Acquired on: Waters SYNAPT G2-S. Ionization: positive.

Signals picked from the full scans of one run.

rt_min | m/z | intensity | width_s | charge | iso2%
4.09 | 588.3401 | 4.2e3 | 21 | - | -
4.09 | 305.0143 | 4.1e3 | 17 | - | -
4.09 | 556.2802 | 3.9e3 | 47 | 1 | -
4.09 | 343.0441 | 3.7e3 | 25 | - | -
4.09 | 538.2331 | 3.3e3 | 33 | - | -
4.09 | 794.5052 | 3.2e3 | 25 | - | -
4.09 | 114.0662 | 3.1e3 | 16 | - | -
4.09 | 576.3414 | 2.9e3 | 33 | - | -
4.09 | 546.2940 | 2.8e3 | 68 | - | -
4.09 | 829.5533 | 2.7e3 | 16 | - | -
4.09 | 724.0985 | 2.6e3 | 42 | - | -
4.09 | 308.1717 | 2.5e3 | 21 | - | -
4.09 | 506.2624 | 2.5e3 | 38 | - | -
4.09 | 222.0188 | 2.2e3 | 16 | - | -
4.09 | 781.1469 | 2.2e3 | 101 | - | -
4.09 | 687.3123 | 1.8e3 | 93 | - | -
4.09 | 742.0702 | 1.6e3 | 26 | - | -
4.09 | 554.2023 | 1.6e3 | 16 | - | -
4.09 | 220.1330 | 1.6e3 | 30 | - | -
4.09 | 728.0959 | 1.1e3 | 21 | - | -
4.17 | 547.2197 | 6.5e3 | 21 | - | -
4.17 | 530.2023 | 6.3e3 | 21 | - | -
4.17 | 507.2470 | 6.1e3 | 17 | - | -
4.17 | 798.5297 | 4.3e3 | 25 | - | -
4.17 | 531.2455 | 4.3e3 | 17 | - | -
4.17 | 527.0915 | 3.5e3 | 17 | - | -
4.17 | 484.2489 | 3.3e3 | 42 | - | -
4.17 | 267.0582 | 3.1e3 | 17 | - | -
4.17 | 708.1270 | 2.9e3 | 38 | 1 | 72
4.17 | 288.2166 | 2.8e3 | 30 | - | -
4.17 | 586.3019 | 2.7e3 | 33 | - | -
4.17 | 824.5526 | 2.6e3 | 21 | 1 | -
4.17 | 452.2768 | 2.0e3 | 42 | - | -
4.17 | 177.0328 | 2.0e3 | 21 | - | -
4.17 | 525.2810 | 1.8e3 | 51 | - | -
4.17 | 537.1642 | 1.8e3 | 162 | - | -
4.17 | 327.0677 | 1.6e3 | 17 | - | -
4.17 | 181.0990 | 1.4e3 | 47 | - | -
4.17 | 153.1384 | 1.2e3 | 21 | - | -
4.17 | 845.6940 | 1.2e3 | 47 | - | -
4.17 | 848.5488 | 1.2e3 | 33 | - | -
4.17 | 817.6604 | 9.8e2 | 47 | - | -
4.23 | 501.2347 | 7.1e3 | 25 | - | -
4.23 | 548.3093 | 6.8e3 | 38 | 1 | -
4.23 | 125.0711 | 3.8e3 | 47 | - | -
4.23 | 818.5039 | 3.7e3 | 33 | - | -
4.23 | 572.3686 | 2.6e3 | 26 | - | -
4.23 | 828.5556 | 2.4e3 | 101 | - | -
4.23 | 442.3506 | 1.8e3 | 46 | - | -
4.23 | 740.0719 | 1.4e3 | 38 | - | -
4.23 | 616.2565 | 1.3e3 | 33 | - | -
4.23 | 761.3952 | 1.2e3 | 38 | - | -
4.23 | 282.2785 | 1.2e3 | 21 | - | -
4.23 | 459.4739 | 1.1e3 | 294 | - | -
4.23 | 670.3304 | 9.6e2 | 30 | - | -
4.31 | 500.2233 | 3.1e3 | 38 | - | -
4.31 | 502.2558 | 3.0e3 | 35 | - | -
4.31 | 166.0730 | 2.0e3 | 17 | - | -
4.38 | 254.1171 | 2.8e3 | 25 | - | -
4.38 | 199.1477 | 2.0e3 | 54 | - | -
4.38 | 612.3051 | 1.9e3 | 47 | - | -
4.38 | 354.1728 | 1.9e3 | 17 | - | -
4.38 | 339.2585 | 1.8e3 | 21 | - | -
4.38 | 420.2189 | 1.8e3 | 75 | - | -
4.38 | 211.1475 | 1.7e3 | 50 | - | -
4.38 | 352.1562 | 1.6e3 | 30 | - | -
4.38 | 208.0638 | 1.5e3 | 122 | - | -
4.38 | 395.2546 | 1.4e3 | 17 | - | -
4.38 | 157.1004 | 1.1e3 | 112 | - | -
4.38 | 141.0691 | 1.0e3 | 63 | - | -
4.38 | 830.5537 | 9.7e2 | 33 | - | -
4.46 | 465.2669 | 6.7e3 | 30 | - | -
4.46 | 111.0553 | 3.7e3 | 16 | - | -
4.46 | 580.2707 | 2.6e3 | 29 | - | -
4.46 | 366.1710 | 1.7e3 | 47 | - | -
4.46 | 241.1579 | 1.6e3 | 59 | - | -
4.46 | 165.0695 | 1.6e3 | 165 | - | -
4.46 | 517.3074 | 1.6e3 | 80 | - | -
4.46 | 822.5474 | 1.3e3 | 30 | - | -
4.46 | 223.1474 | 1.1e3 | 29 | - | -
4.52 | 120.0194 | 5.7e3 | 26 | - | -
4.52 | 690.2793 | 1.8e3 | 16 | - | -
4.52 | 311.0301 | 1.8e3 | 16 | - | -
4.52 | 219.0365 | 1.7e3 | 16 | - | -
4.52 | 666.1435 | 1.6e3 | 21 | - | -
4.52 | 293.2262 | 1.1e3 | 47 | - | -
4.58 | 159.0277 | 6.8e3 | 29 | - | -
4.58 | 235.0137 | 4.1e3 | 29 | - | -
4.58 | 137.0769 | 2.0e3 | 21 | - | -
4.58 | 500.2946 | 1.4e3 | 34 | - | -
4.58 | 196.9840 | 1.4e3 | 21 | - | -
4.58 | 137.2847 | 1.3e3 | 16 | - | -
4.58 | 212.2373 | 1.3e3 | 303 | - | -
4.66 | 547.1854 | 5.4e3 | 24 | 1 | -
4.66 | 381.2503 | 4.1e3 | 29 | - | -
4.66 | 602.2646 | 3.5e3 | 71 | - | -
4.66 | 212.9575 | 2.7e3 | 21 | - | -
4.66 | 274.2007 | 2.1e3 | 29 | - | -
4.66 | 409.2805 | 1.7e3 | 50 | - | -
4.66 | 485.2841 | 1.5e3 | 43 | - | -
